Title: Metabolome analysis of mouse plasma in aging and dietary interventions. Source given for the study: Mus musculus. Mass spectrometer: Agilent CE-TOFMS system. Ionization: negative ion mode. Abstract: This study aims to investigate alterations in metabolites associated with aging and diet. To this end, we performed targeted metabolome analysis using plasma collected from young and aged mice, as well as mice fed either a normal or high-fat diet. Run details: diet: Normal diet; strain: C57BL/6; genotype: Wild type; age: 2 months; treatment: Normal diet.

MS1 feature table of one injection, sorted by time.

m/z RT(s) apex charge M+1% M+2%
123.990 1576 2.1e3 - - -
77.023 1576 1.7e3 - - -
61.683 1576 1.7e3 - - -
61.636 1576 1.7e3 - - -
119.924 1577 7.8e3 - - -
60.148 1577 7.6e3 - - -
682.020 1577 1.7e3 - - -
119.962 1577 7.2e3 - - -
58.642 1577 4.0e3 - - -
118.964 1577 1.9e3 - - -
137.047 1577 1.7e3 - - -
119.777 1578 1.0e4 - - -
75.983 1578 1.5e3 - - -
61.554 1579 1.8e3 - - -
121.842 1579 1.6e3 - - -
124.034 1579 1.7e3 - - -
61.308 1580 2.2e3 - - -
118.533 1581 1.9e3 - - -
121.605 1581 1.8e3 - - -
61.619 1581 1.6e3 - - -
60.116 1582 9.2e3 - - -
61.145 1582 2.7e3 - - -
121.240 1583 2.4e3 - - -
121.355 1583 2.2e3 - - -
118.933 1583 1.9e3 - - -
59.626 1585 1.5e4 - - -
120.173 1585 7.9e3 - - -
59.815 1585 1.0e4 - - -
58.647 1585 4.1e3 - - -
120.932 1585 2.6e3 - - -
61.226 1586 2.4e3 - - -
61.390 1586 2.0e3 - - -
59.913 1587 8.4e3 - - -
58.937 1587 4.9e3 - - -
118.704 1587 1.8e3 - - -
61.600 1587 1.6e3 - - -
119.962 1587 7.2e3 - - -
60.166 1588 7.4e3 - - -
118.034 1588 1.9e3 - - -
59.983 1589 1.5e4 - - -
157.038 1589 4.3e3 - - -
60.754 1589 3.2e3 - - -
118.091 1589 2.0e3 - - -
118.729 1589 1.9e3 - - -
61.536 1589 1.8e3 - - -
61.422 1589 2.1e3 - - -
60.428 1590 4.7e3 - - -
122.047 1590 2.8e3 - - -
94.015 1591 3.8e3 - - -
120.203 1592 8.0e3 - - -
60.817 1592 2.9e3 - - -
59.945 1593 8.0e3 - - -
60.890 1593 2.9e3 - - -
118.388 1593 2.0e3 - - -
61.737 1593 1.6e3 - - -
121.848 1593 1.5e3 - - -
60.202 1593 6.9e3 - - -
118.413 1593 2.1e3 - - -
121.201 1595 2.6e3 - - -
121.598 1595 1.7e3 - - -
92.526 1595 1.6e3 - - -
58.972 1595 4.6e3 - - -
77.996 1595 3.0e3 - - -
59.878 1596 8.4e3 - - -
121.675 1596 1.8e3 - - -
60.247 1597 6.2e3 - - -
58.579 1597 3.5e3 - - -
61.605 1597 1.7e3 - - -
96.973 1597 1.5e3 - - -
120.415 1598 4.8e3 - - -
61.154 1598 2.5e3 - - -
61.172 1598 2.4e3 - - -
120.869 1599 2.8e3 - - -
58.941 1600 5.0e3 - - -
60.482 1600 4.3e3 - - -
61.354 1600 2.0e3 - - -
123.993 1600 1.9e3 - - -
144.991 1600 1.6e3 - - -
121.278 1601 2.3e3 - - -
59.982 1601 1.4e4 - - -
106.021 1601 1.6e3 - - -
119.924 1602 7.8e3 - - -
62.028 1603 2.4e3 - - -
60.727 1604 3.1e3 - - -
121.239 1604 2.4e3 - - -
91.036 1604 2.1e3 - - -
60.297 1605 5.7e3 - - -
118.970 1605 1.7e3 - - -
96.969 1605 1.7e3 - - -
60.157 1607 7.3e3 - - -
60.270 1607 5.7e3 - - -
58.607 1607 3.9e3 - - -
121.143 1607 3.0e3 - - -
61.573 1607 1.7e3 - - -
120.696 1607 3.3e3 - - -
60.763 1607 3.1e3 - - -
118.325 1607 2.0e3 - - -
92.509 1607 1.8e3 - - -
58.740 1608 4.5e3 - - -
60.963 1608 2.5e3 - - -
58.932 1609 4.5e3 - - -
75.983 1609 1.7e3 - - -
194.989 1609 1.6e3 - - -
96.973 1609 1.6e3 - - -
58.865 1609 4.2e3 - - -
118.375 1609 2.1e3 - - -
118.280 1609 2.1e3 - - -
106.021 1609 1.8e3 - - -
75.980 1610 2.2e3 - - -
118.084 1610 2.1e3 - - -
120.485 1611 4.2e3 - - -
61.235 1611 2.2e3 - - -
58.976 1613 4.5e3 - - -
118.356 1613 2.1e3 - - -
62.108 1613 1.5e3 - - -
134.044 1613 2.6e3 - - -
120.173 1614 7.9e3 - - -
92.146 1615 7.9e3 - - -
60.949 1615 2.6e3 - - -
118.983 1615 1.8e3 - - -
60.537 1615 3.8e3 - - -
92.565 1615 1.5e3 - - -
106.021 1616 1.7e3 - - -
60.672 1617 3.5e3 - - -
122.047 1617 2.7e3 - - -
60.863 1617 2.7e3 - - -
61.472 1617 1.9e3 - - -
120.243 1617 6.0e3 - - -
58.731 1618 4.5e3 - - -
60.963 1618 2.6e3 - - -
58.767 1619 4.5e3 - - -
59.982 1619 1.3e4 - - -
119.936 1619 7.8e3 - - -
118.084 1619 2.1e3 - - -
60.166 1620 7.4e3 - - -
92.526 1620 1.5e3 - - -
120.345 1621 5.3e3 - - -
60.555 1621 3.8e3 - - -
118.704 1621 1.9e3 - - -
62.028 1623 2.6e3 - - -
118.116 1625 2.2e3 - - -
61.295 1625 2.2e3 - - -
58.460 1625 1.7e3 - - -
61.359 1626 2.0e3 - - -
59.979 1627 1.4e4 - - -
92.191 1627 3.9e3 - - -
92.291 1627 2.9e3 - - -
60.927 1627 2.7e3 - - -
120.984 1627 2.5e3 - - -
61.454 1627 1.9e3 - - -
106.025 1627 1.7e3 - - -
60.636 1627 3.6e3 - - -
60.790 1627 3.1e3 - - -
60.944 1627 2.6e3 - - -
118.047 1627 2.0e3 - - -
144.991 1627 1.6e3 - - -
59.983 1629 1.4e4 - - -
58.740 1629 4.3e3 - - -
118.704 1629 1.9e3 - - -
61.701 1629 1.6e3 - - -
144.996 1629 1.5e3 - - -
120.676 1630 3.7e3 - - -
61.190 1630 2.4e3 - - -
77.023 1630 1.6e3 - - -
60.437 1631 4.5e3 - - -
58.941 1632 4.8e3 - - -
682.022 1632 2.0e3 - - -
121.444 1632 1.9e3 - - -
61.756 1632 1.5e3 - - -
60.618 1633 3.8e3 - - -
61.929 1633 1.5e3 - - -
121.740 1633 1.6e3 - - -
118.173 1634 2.1e3 - - -
118.964 1634 1.7e3 - - -
60.772 1635 3.1e3 - - -
118.717 1635 1.8e3 - - -
60.392 1636 4.8e3 - - -
92.314 1636 2.7e3 - - -
118.609 1636 2.0e3 - - -
96.973 1636 1.5e3 - - -
60.509 1637 4.0e3 - - -
60.913 1637 2.7e3 - - -
60.890 1637 2.7e3 - - -
106.021 1637 1.6e3 - - -
119.988 1638 7.0e3 - - -
120.907 1638 2.8e3 - - -
61.235 1639 2.5e3 - - -
118.154 1639 2.3e3 - - -
60.401 1640 4.8e3 - - -
61.354 1641 2.0e3 - - -
92.191 1641 3.5e3 - - -
120.173 1643 8.1e3 - - -
58.807 1643 4.4e3 - - -
118.933 1643 1.8e3 - - -
61.618 1643 1.6e3 - - -
118.565 1643 2.2e3 - - -
137.043 1643 1.5e3 - - -
61.431 1645 2.1e3 - - -
60.446 1645 4.5e3 - - -
92.314 1645 2.6e3 - - -
